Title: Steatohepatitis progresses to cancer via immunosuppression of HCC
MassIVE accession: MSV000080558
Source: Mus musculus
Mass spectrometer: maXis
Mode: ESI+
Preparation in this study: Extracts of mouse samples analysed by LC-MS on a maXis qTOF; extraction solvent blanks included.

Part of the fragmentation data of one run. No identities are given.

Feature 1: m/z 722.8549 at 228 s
-----
86.100, 20
120.084, 12
136.076, 29
157.132, 11
159.091, 18
183.112, 15
185.164, 11
200.135, 13
214.115, 14
228.136, 16
229.154, 53
297.165, 17
313.127, 10
367.165, 17
651.884, 15
720.345, 13
720.402, 12
722.857, 100
-----

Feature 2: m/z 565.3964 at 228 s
-----
86.098, 11
130.096, 4
134.096, 4
158.095, 5
171.114, 6
175.121, 8
301.137, 5
334.173, 5
391.191, 5
444.200, 5
452.217, 6
511.256, 5
515.540, 6
545.078, 7
562.290, 10
563.259, 5
563.364, 10
565.394, 100
-----

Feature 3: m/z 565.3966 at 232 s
-----
120.084, 3
136.075, 4
159.087, 3
175.115, 7
214.107, 3
309.296, 3
403.245, 3
483.866, 3
516.769, 4
530.365, 3
547.381, 3
550.346, 3
562.303, 3
562.952, 4
563.284, 4
563.318, 3
563.368, 6
565.394, 100
-----

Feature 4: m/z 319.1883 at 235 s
-----
88.046, 14
95.089, 27
139.077, 15
159.115, 23
224.112, 13
233.179, 13
235.140, 17
253.195, 18
261.182, 27
270.104, 15
273.137, 30
276.125, 17
278.180, 15
279.195, 15
286.930, 13
288.093, 15
298.122, 14
319.186, 100
-----

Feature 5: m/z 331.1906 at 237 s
-----
155.085, 12
169.097, 13
183.112, 14
211.114, 50
219.140, 14
237.141, 16
239.141, 14
249.160, 13
267.174, 100
268.179, 33
269.189, 20
277.213, 13
285.184, 28
286.187, 17
313.179, 16
314.185, 15
329.177, 13
331.186, 68
-----

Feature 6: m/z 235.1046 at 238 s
-----
97.097, 18
109.105, 17
134.105, 17
161.049, 17
163.077, 83
169.106, 17
170.049, 20
171.074, 27
172.081, 84
180.079, 56
181.090, 47
185.073, 57
194.078, 100
201.092, 25
202.104, 28
203.083, 50
212.077, 24
213.127, 25
-----

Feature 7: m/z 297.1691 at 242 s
-----
83.086, 24
105.070, 16
112.992, 17
123.115, 15
126.091, 15
136.076, 24
149.095, 16
183.064, 27
183.090, 18
211.123, 21
246.045, 17
247.132, 18
248.119, 17
257.246, 21
267.155, 23
277.176, 17
285.156, 32
297.167, 100
-----

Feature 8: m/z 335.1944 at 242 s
-----
115.961, 11
125.080, 14
138.053, 32
157.101, 9
161.098, 9
169.104, 9
183.082, 8
238.142, 34
241.193, 7
245.152, 8
251.139, 11
253.194, 13
289.212, 30
291.234, 8
325.145, 49
325.652, 25
326.077, 9
335.191, 100
-----

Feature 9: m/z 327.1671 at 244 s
-----
123.121, 11
127.113, 8
155.010, 11
184.073, 9
198.076, 9
202.138, 9
218.045, 10
227.139, 8
236.158, 11
240.100, 10
265.157, 10
293.168, 9
296.685, 14
298.134, 10
309.172, 12
325.146, 13
325.196, 10
327.168, 100
-----

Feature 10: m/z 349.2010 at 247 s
-----
121.112, 19
135.083, 19
159.083, 22
161.093, 18
172.087, 21
189.091, 17
193.106, 15
201.091, 71
203.092, 18
213.090, 53
283.164, 15
303.189, 23
313.113, 15
329.176, 100
330.179, 46
347.121, 17
347.186, 85
349.196, 50
-----

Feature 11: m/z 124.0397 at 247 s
-----
99.949, 4
124.040, 100
-----

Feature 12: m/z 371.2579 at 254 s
-----
143.085, 14
145.104, 16
157.101, 18
175.146, 17
179.144, 11
185.135, 12
197.131, 15
209.136, 12
309.200, 15
333.206, 17
335.235, 24
353.173, 25
353.247, 64
354.174, 13
354.256, 12
369.167, 29
369.218, 25
371.254, 100
-----

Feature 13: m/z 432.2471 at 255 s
-----
99.086, 5
108.978, 4
161.131, 4
203.069, 4
236.132, 10
243.131, 5
280.173, 4
289.190, 12
311.187, 5
327.163, 5
335.194, 18
336.204, 5
371.262, 5
385.225, 8
395.211, 5
415.241, 5
430.229, 6
432.245, 100
-----

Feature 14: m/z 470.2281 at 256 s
-----
123.116, 7
132.092, 6
210.131, 7
213.111, 8
218.106, 6
263.144, 7
301.112, 7
338.199, 6
345.142, 100
346.145, 23
387.260, 9
393.673, 7
397.261, 6
413.254, 7
433.237, 6
453.300, 15
467.285, 14
470.227, 62
-----

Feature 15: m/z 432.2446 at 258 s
-----
87.033, 5
111.080, 6
119.044, 5
151.082, 5
236.102, 4
273.154, 5
289.185, 11
304.118, 5
335.191, 19
352.195, 5
412.291, 4
414.232, 5
414.279, 4
415.314, 7
430.221, 5
430.259, 6
430.293, 6
432.244, 100
-----

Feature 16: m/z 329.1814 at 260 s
-----
110.110, 18
143.095, 15
147.078, 21
169.097, 16
173.134, 15
175.107, 20
197.112, 14
205.182, 18
211.133, 16
224.088, 14
240.831, 16
265.136, 26
275.123, 16
296.128, 13
324.661, 14
327.202, 25
327.226, 15
329.181, 100
-----

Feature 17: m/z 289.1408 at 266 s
-----
88.060, 14
91.056, 8
93.069, 8
143.090, 9
188.110, 8
201.042, 7
225.127, 7
244.161, 7
252.229, 7
259.120, 9
264.106, 8
265.069, 8
265.130, 8
270.145, 8
275.114, 7
278.143, 8
285.065, 11
289.140, 100
-----

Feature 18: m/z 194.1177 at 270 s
-----
113.096, 9
131.950, 17
135.047, 21
139.011, 21
147.117, 10
150.088, 8
162.103, 11
164.992, 12
165.053, 9
165.091, 7
170.976, 13
178.067, 10
188.962, 9
194.116, 100
-----

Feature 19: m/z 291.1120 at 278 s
-----
161.056, 8
183.071, 7
199.104, 8
204.089, 9
213.912, 6
218.088, 6
223.119, 9
230.116, 5
232.123, 15
232.286, 7
238.074, 8
243.100, 7
247.147, 6
252.144, 7
282.154, 6
289.098, 97
289.154, 7
291.111, 100
-----

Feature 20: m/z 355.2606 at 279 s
-----
121.105, 9
131.088, 10
133.103, 14
163.116, 6
173.035, 6
173.132, 9
180.105, 6
202.217, 9
248.025, 6
269.204, 9
289.153, 8
335.217, 12
335.240, 10
337.198, 6
353.188, 13
353.236, 12
353.260, 13
355.261, 100
-----

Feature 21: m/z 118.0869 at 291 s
-----
89.016, 12
118.087, 100
-----

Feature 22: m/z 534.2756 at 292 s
-----
132.102, 7
411.236, 15
412.229, 9
429.225, 14
447.243, 27
448.250, 9
465.254, 29
466.260, 14
483.263, 77
484.265, 25
493.259, 10
501.283, 10
511.258, 100
512.250, 11
531.335, 12
532.299, 12
532.366, 11
534.270, 7
-----

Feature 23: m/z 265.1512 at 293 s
-----
95.092, 12
131.088, 15
179.090, 14
193.039, 12
194.082, 10
215.061, 13
223.129, 13
224.123, 100
230.100, 15
232.111, 11
233.132, 56
236.095, 12
241.128, 12
245.136, 11
246.070, 11
250.135, 31
254.149, 38
263.147, 13
-----

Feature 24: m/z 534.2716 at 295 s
-----
187.142, 31
215.139, 41
261.111, 23
362.234, 45
399.327, 19
400.325, 17
429.238, 31
430.236, 23
447.237, 21
465.252, 69
481.244, 27
483.259, 100
485.273, 17
509.258, 24
511.257, 74
512.266, 24
518.325, 22
531.360, 36
-----

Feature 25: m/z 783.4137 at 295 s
-----
120.079, 5
159.092, 10
185.128, 5
187.143, 14
188.144, 6
215.138, 12
263.139, 100
264.140, 18
273.131, 8
328.223, 5
328.239, 6
334.174, 11
373.286, 5
409.182, 6
425.217, 5
492.245, 5
774.901, 5
783.423, 11
-----

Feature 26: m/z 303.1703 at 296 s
-----
81.073, 6
123.120, 7
166.086, 12
215.158, 7
223.766, 6
224.121, 6
237.160, 7
242.129, 9
243.149, 54
244.156, 14
247.118, 6
249.168, 6
273.156, 6
277.095, 8
293.113, 6
301.151, 8
301.213, 7
303.168, 100
-----

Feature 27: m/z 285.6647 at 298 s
-----
81.072, 12
133.100, 8
161.134, 17
183.087, 11
196.116, 17
197.107, 14
206.114, 18
215.119, 76
224.124, 100
233.130, 82
236.136, 12
242.135, 43
251.141, 100
252.141, 10
260.147, 90
272.155, 91
274.157, 26
283.163, 22
-----

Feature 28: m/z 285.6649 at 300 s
-----
145.100, 14
149.130, 12
159.117, 14
178.098, 13
206.114, 30
215.120, 63
218.125, 27
224.124, 100
233.130, 70
242.132, 78
245.145, 18
251.139, 71
260.146, 46
263.152, 29
269.106, 20
272.155, 96
274.154, 37
283.164, 13
-----

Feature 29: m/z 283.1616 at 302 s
-----
143.055, 12
147.119, 9
171.077, 9
187.087, 13
206.116, 20
215.119, 50
224.126, 100
233.131, 67
242.110, 13
242.136, 24
247.250, 9
251.138, 48
253.846, 8
260.145, 78
261.133, 11
263.154, 11
267.172, 12
272.161, 13
-----

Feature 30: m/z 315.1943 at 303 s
-----
175.113, 6
183.116, 7
189.123, 5
195.116, 14
209.127, 5
213.124, 6
223.148, 5
236.157, 5
251.177, 41
252.184, 6
253.191, 4
269.189, 100
270.195, 26
279.158, 4
293.155, 12
297.179, 13
298.191, 8
315.194, 78
-----

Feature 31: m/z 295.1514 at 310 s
-----
123.122, 10
134.013, 11
159.117, 9
181.064, 7
186.933, 9
199.092, 7
220.061, 7
232.108, 8
233.135, 13
235.143, 8
237.160, 10
244.117, 7
245.124, 9
265.122, 7
272.151, 9
273.141, 19
275.153, 10
295.149, 100
-----

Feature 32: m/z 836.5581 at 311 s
-----
353.248, 3
355.266, 7
356.269, 3
373.274, 7
389.267, 6
391.283, 3
426.322, 4
429.230, 5
429.257, 3
431.277, 100
432.280, 22
447.242, 9
448.242, 3
632.414, 45
632.915, 33
633.417, 14
633.917, 4
836.560, 6
-----

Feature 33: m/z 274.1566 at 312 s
-----
109.105, 48
181.120, 39
192.108, 33
196.137, 46
206.112, 43
207.932, 45
209.121, 31
215.122, 100
224.125, 92
226.111, 45
227.120, 43
233.131, 92
242.135, 44
245.141, 38
255.158, 56
260.145, 60
263.148, 94
272.146, 43
-----

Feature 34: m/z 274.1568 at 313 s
-----
85.070, 22
121.098, 24
140.000, 17
177.166, 17
185.131, 23
195.139, 22
206.117, 36
214.105, 26
223.110, 17
224.126, 32
226.113, 22
233.129, 100
235.124, 25
242.135, 26
251.141, 33
260.142, 19
263.153, 35
272.155, 73
-----

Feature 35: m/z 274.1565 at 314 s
-----
121.103, 22
131.089, 19
147.014, 25
167.149, 22
173.130, 26
177.075, 22
181.117, 38
187.107, 20
209.115, 24
215.123, 56
224.124, 100
250.137, 22
263.039, 29
263.146, 61
263.172, 36
265.154, 35
271.117, 19
272.154, 81
-----

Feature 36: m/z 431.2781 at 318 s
-----
95.087, 8
147.116, 12
159.119, 7
175.112, 11
177.125, 7
235.171, 8
245.118, 9
273.184, 9
355.266, 16
356.270, 10
371.253, 8
373.268, 14
391.282, 8
395.294, 29
396.296, 9
413.314, 16
429.265, 25
431.275, 100
-----

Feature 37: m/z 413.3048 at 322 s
-----
97.056, 11
109.104, 11
143.094, 11
145.100, 14
157.098, 19
175.112, 20
193.196, 18
209.135, 14
213.121, 12
217.214, 14
359.221, 16
372.260, 11
377.276, 21
393.280, 12
395.293, 73
396.297, 20
411.243, 23
413.302, 100
-----

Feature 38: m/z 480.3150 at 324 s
-----
75.028, 31
92.054, 15
227.147, 14
243.136, 19
293.230, 14
317.179, 17
317.225, 20
335.190, 100
336.191, 26
336.232, 20
353.198, 64
371.207, 33
428.295, 14
444.299, 16
462.311, 21
464.299, 14
464.317, 17
480.312, 96
-----

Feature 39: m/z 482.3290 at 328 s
-----
75.029, 72
92.053, 20
201.163, 12
317.180, 14
335.189, 63
335.236, 13
336.189, 25
337.253, 12
353.200, 100
353.250, 18
428.309, 26
434.326, 12
446.306, 60
447.310, 13
462.308, 24
464.318, 65
480.311, 48
482.327, 61
-----

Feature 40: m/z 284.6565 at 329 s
-----
81.071, 17
177.069, 14
187.113, 14
214.111, 30
215.120, 14
223.115, 100
223.274, 12
224.123, 13
232.118, 42
233.132, 18
241.125, 25
244.133, 24
252.878, 13
253.133, 21
262.141, 40
265.246, 16
269.083, 13
273.149, 26
-----

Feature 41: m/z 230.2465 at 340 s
-----
95.083, 7
112.028, 13
149.099, 8
163.071, 8
169.091, 8
177.162, 8
186.097, 12
196.126, 11
205.034, 8
207.019, 10
230.247, 100
-----

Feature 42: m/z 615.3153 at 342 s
-----
146.055, 11
202.083, 30
217.162, 7
273.188, 6
277.209, 5
280.226, 7
296.157, 5
313.089, 6
313.153, 42
314.153, 7
325.153, 15
327.170, 7
391.195, 6
490.230, 9
543.151, 7
543.496, 6
562.362, 7
615.312, 100
-----

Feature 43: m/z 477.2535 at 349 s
-----
223.164, 5
231.069, 4
335.196, 7
335.232, 6
357.277, 5
369.210, 5
395.230, 6
397.205, 4
413.234, 7
414.242, 10
431.248, 47
432.254, 9
449.258, 100
450.259, 30
474.346, 5
475.244, 5
475.337, 7
477.255, 25
-----

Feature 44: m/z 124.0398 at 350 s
-----
123.052, 7
123.090, 13
123.970, 4
124.039, 100
124.091, 6
124.155, 3
-----

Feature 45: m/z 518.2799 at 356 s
-----
190.107, 27
215.108, 24
395.219, 69
413.233, 84
414.242, 38
431.247, 95
432.248, 36
449.255, 82
450.264, 64
465.250, 43
467.269, 36
485.271, 29
495.261, 100
496.266, 40
497.266, 31
503.336, 26
515.312, 31
516.268, 24
-----

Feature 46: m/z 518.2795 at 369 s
-----
175.003, 11
201.117, 11
245.101, 15
275.133, 11
377.159, 11
381.125, 11
395.223, 27
396.222, 19
413.237, 53
431.244, 45
432.247, 11
449.261, 28
450.247, 13
467.265, 34
468.266, 21
495.261, 100
496.260, 31
515.362, 29
-----

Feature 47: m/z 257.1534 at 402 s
-----
93.071, 26
95.088, 18
107.087, 19
109.103, 13
137.054, 15
161.135, 15
170.082, 14
177.084, 13
184.093, 25
197.101, 13
224.126, 22
225.133, 100
233.133, 28
234.138, 96
237.139, 25
243.145, 33
246.146, 52
255.153, 12
-----

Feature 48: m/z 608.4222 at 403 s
-----
135.118, 7
357.278, 84
358.282, 25
395.223, 8
410.259, 10
411.268, 11
413.235, 23
431.249, 22
432.250, 10
447.240, 31
448.245, 10
449.258, 38
450.256, 9
465.249, 7
467.267, 18
599.410, 14
599.915, 11
608.422, 100
-----

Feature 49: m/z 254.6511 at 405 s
-----
128.051, 10
132.085, 13
138.072, 10
167.033, 17
171.116, 8
177.085, 9
204.109, 11
216.126, 10
224.123, 10
225.134, 57
231.093, 10
232.093, 14
233.127, 38
234.138, 100
243.145, 24
245.148, 9
245.868, 10
246.152, 20
-----

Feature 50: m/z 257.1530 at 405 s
-----
95.087, 10
109.103, 10
137.055, 15
175.031, 11
184.092, 13
198.111, 9
206.111, 10
215.055, 15
216.129, 10
225.133, 91
229.076, 12
233.132, 45
234.138, 100
237.140, 34
243.142, 11
245.137, 9
246.147, 56
255.153, 17
-----

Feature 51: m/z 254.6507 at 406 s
-----
80.061, 10
83.085, 16
93.070, 22
95.087, 36
143.053, 11
144.061, 23
150.065, 17
151.063, 12
161.872, 10
169.063, 11
171.031, 11
180.089, 13
224.124, 26
225.132, 100
233.131, 33
234.137, 95
243.144, 21
246.147, 16
-----

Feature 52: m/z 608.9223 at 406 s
-----
229.184, 12
261.186, 10
357.275, 100
358.280, 54
395.224, 14
413.237, 65
414.233, 11
431.247, 45
432.252, 16
447.242, 28
449.261, 67
450.263, 16
467.269, 36
598.397, 10
599.420, 19
599.916, 9
607.421, 32
608.924, 98
-----

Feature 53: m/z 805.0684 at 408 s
-----
329.244, 10
347.256, 4
357.279, 27
358.281, 5
410.268, 9
410.328, 4
411.218, 5
411.270, 3
412.276, 5
413.265, 40
414.269, 10
415.281, 100
416.285, 22
433.291, 13
449.260, 4
608.421, 11
608.920, 11
609.426, 4
-----

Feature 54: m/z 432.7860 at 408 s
-----
107.088, 19
119.085, 27
275.197, 16
357.276, 95
358.282, 23
389.200, 17
395.225, 31
403.277, 19
403.771, 27
412.274, 100
412.775, 37
413.234, 32
414.243, 20
415.322, 14
421.280, 70
421.781, 42
429.226, 16
431.246, 69
-----

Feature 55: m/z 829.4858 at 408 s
-----
299.259, 19
300.263, 5
357.274, 8
358.281, 3
369.237, 2
383.301, 2
419.350, 3
433.198, 9
433.260, 2
434.198, 3
437.194, 100
437.282, 3
438.196, 26
438.267, 3
439.200, 4
440.276, 15
441.274, 3
829.490, 2
-----

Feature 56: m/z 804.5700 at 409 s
-----
238.252, 4
329.245, 12
330.250, 4
347.256, 5
355.263, 6
357.277, 21
358.279, 9
410.265, 15
410.323, 4
413.265, 48
414.267, 8
415.282, 100
416.287, 19
433.294, 12
434.298, 6
449.258, 4
608.420, 8
608.927, 8
-----

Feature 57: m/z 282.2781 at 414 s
-----
133.059, 8
136.930, 19
145.016, 9
154.940, 11
172.953, 19
173.107, 9
176.099, 10
208.091, 12
239.057, 8
249.073, 9
249.120, 15
253.140, 9
258.105, 8
260.118, 9
261.140, 21
262.151, 16
271.155, 20
282.278, 100
-----

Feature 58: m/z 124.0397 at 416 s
-----
113.967, 2
124.039, 100
-----

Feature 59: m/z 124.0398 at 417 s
-----
78.035, 4
124.040, 100
-----

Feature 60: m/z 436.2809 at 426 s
-----
142.027, 7
222.856, 7
231.170, 7
260.999, 7
264.269, 22
268.262, 16
282.290, 15
291.145, 8
299.160, 8
299.253, 36
337.132, 9
339.220, 8
343.194, 7
382.319, 8
397.165, 8
422.269, 13
434.293, 7
436.279, 100
-----
